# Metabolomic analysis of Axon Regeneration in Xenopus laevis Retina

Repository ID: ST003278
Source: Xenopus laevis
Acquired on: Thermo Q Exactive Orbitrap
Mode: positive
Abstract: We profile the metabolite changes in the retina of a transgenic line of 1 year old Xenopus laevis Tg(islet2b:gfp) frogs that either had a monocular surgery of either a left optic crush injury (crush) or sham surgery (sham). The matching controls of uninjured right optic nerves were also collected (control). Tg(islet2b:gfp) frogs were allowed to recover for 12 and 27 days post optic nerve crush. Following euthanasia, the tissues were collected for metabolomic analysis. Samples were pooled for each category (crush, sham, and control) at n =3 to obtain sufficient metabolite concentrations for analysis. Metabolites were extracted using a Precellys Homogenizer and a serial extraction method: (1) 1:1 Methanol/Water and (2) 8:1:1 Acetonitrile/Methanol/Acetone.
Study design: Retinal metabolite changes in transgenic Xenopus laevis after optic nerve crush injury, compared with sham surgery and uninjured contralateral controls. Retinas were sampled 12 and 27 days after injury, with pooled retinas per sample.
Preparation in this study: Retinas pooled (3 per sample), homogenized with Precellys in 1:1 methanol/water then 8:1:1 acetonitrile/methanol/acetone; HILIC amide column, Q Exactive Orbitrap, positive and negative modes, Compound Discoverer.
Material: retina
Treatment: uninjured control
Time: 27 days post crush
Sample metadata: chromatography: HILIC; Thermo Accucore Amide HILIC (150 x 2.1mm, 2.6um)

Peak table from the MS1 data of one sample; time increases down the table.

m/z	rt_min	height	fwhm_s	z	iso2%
342.1007	0.83	5.9e5	4	-	-
374.3405	0.83	5.8e5	4	-	-
685.3904	0.83	5.8e5	4	-	-
400.3045	0.83	5.6e5	4	-	-
437.2344	0.83	5.6e5	4	-	-
132.0030	0.83	5.5e5	4	-	-
160.1328	0.83	5.5e5	6	-	-
308.2421	0.83	5.5e5	4	-	-
328.2319	0.83	5.4e5	4	-	-
571.2990	0.83	5.4e5	4	1	40
625.3903	0.83	5.3e5	4	1	-
91.0544	0.83	5.2e5	3	-	-
371.2757	0.83	5.2e5	4	-	-
405.2599	0.83	5.2e5	5	-	-
203.1749	0.83	5.2e5	4	-	-
127.1228	0.83	5.2e5	4	-	-
121.0162	0.83	5.2e5	4	-	-
268.2109	0.83	5.0e5	4	-	-
251.1846	0.83	5.0e5	4	-	-
240.1799	0.83	5.0e5	5	-	-
272.2938	0.83	4.9e5	6	-	-
254.2834	0.83	4.9e5	5	-	-
130.1588	0.83	4.9e5	5	-	-
946.7743	0.83	4.9e5	4	1	-
228.2316	0.83	4.8e5	5	-	-
172.1691	0.83	4.7e5	5	-	-
434.2654	0.83	4.6e5	5	-	-
285.2893	0.83	4.6e5	5	-	-
729.4165	0.83	4.6e5	6	-	-
239.1481	0.83	4.6e5	4	-	-
245.1099	0.83	4.6e5	4	-	-
497.2342	0.83	4.5e5	4	-	-
581.3642	0.83	4.5e5	4	-	-
564.3573	0.83	4.5e5	4	1	-
387.0859	0.83	4.4e5	4	-	-
258.2783	0.83	4.3e5	4	-	-
119.1178	0.83	4.3e5	5	-	-
495.0888	0.83	4.2e5	5	-	-
615.3249	0.83	4.2e5	4	-	-
465.2599	0.83	4.0e5	5	-	-
114.1277	0.83	4.0e5	4	-	-
385.2911	0.83	4.0e5	4	-	-
71.0820	0.83	4.0e5	4	-	-
434.3112	0.83	3.9e5	4	-	-
453.1659	0.83	3.9e5	4	-	-
473.3432	0.83	3.9e5	5	-	-
271.2736	0.83	3.9e5	4	-	-
439.2207	0.83	3.9e5	6	-	-
280.2990	0.83	3.8e5	4	-	-
173.1069	0.83	3.8e5	3	-	-
350.3254	0.83	3.7e5	4	-	-
414.2140	0.83	3.7e5	5	-	-
405.0518	0.83	3.6e5	4	-	-
481.2603	0.83	3.6e5	4	-	-
659.3510	0.83	3.5e5	5	-	-
121.9743	0.83	3.5e5	4	-	-
437.1923	0.83	3.4e5	5	-	-
301.0742	0.83	3.4e5	4	-	-
506.3229	0.83	3.4e5	5	-	-
299.3049	0.83	3.4e5	4	-	-
472.3618	0.83	3.3e5	5	-	-
186.1848	0.83	3.3e5	4	-	-
115.1230	0.83	3.3e5	4	-	-
401.2861	0.83	3.3e5	4	-	-
155.1539	0.83	3.2e5	7	-	-
721.5049	0.83	3.2e5	5	1	-
308.0268	0.83	3.1e5	4	-	-
796.5393	0.83	3.1e5	5	-	-
669.4163	0.83	2.8e5	7	-	-
97.0763	0.83	2.8e5	6	-	-
391.1922	0.83	2.7e5	3	-	-
208.1174	0.83	2.7e5	4	-	-
576.3299	0.83	2.7e5	5	-	-
326.2526	0.83	2.6e5	6	-	-
525.2862	0.83	2.6e5	4	-	-
485.2440	0.83	2.6e5	6	-	-
277.0768	0.83	2.6e5	4	-	-
752.5132	0.83	2.5e5	4	-	-
376.2579	0.83	2.5e5	3	-	-
425.2860	0.83	2.5e5	5	-	-
296.2423	0.83	2.4e5	5	-	-
479.3576	0.83	2.4e5	4	-	-
830.4996	0.83	2.4e5	5	-	-
503.3329	0.83	2.3e5	6	-	-
461.3471	0.83	2.2e5	4	-	-
416.2840	0.83	2.2e5	5	-	-
477.3420	0.83	2.2e5	5	-	-
479.0941	0.83	2.1e5	4	-	-
376.3560	0.83	2.1e5	4	-	-
489.3169	0.83	2.1e5	7	-	-
459.3067	0.83	2.0e5	7	-	-
547.3587	0.83	1.9e5	7	-	-
357.2599	0.83	1.9e5	4	-	-
334.2859	0.83	1.9e5	4	-	-
789.3027	0.83	1.8e5	6	-	-
91.0537	0.83	1.8e5	4	-	-
516.3879	0.83	1.8e5	6	-	-
368.2882	0.83	1.8e5	4	-	-
457.2759	0.83	1.6e5	3	-	-
703.3770	0.83	1.6e5	7	-	-
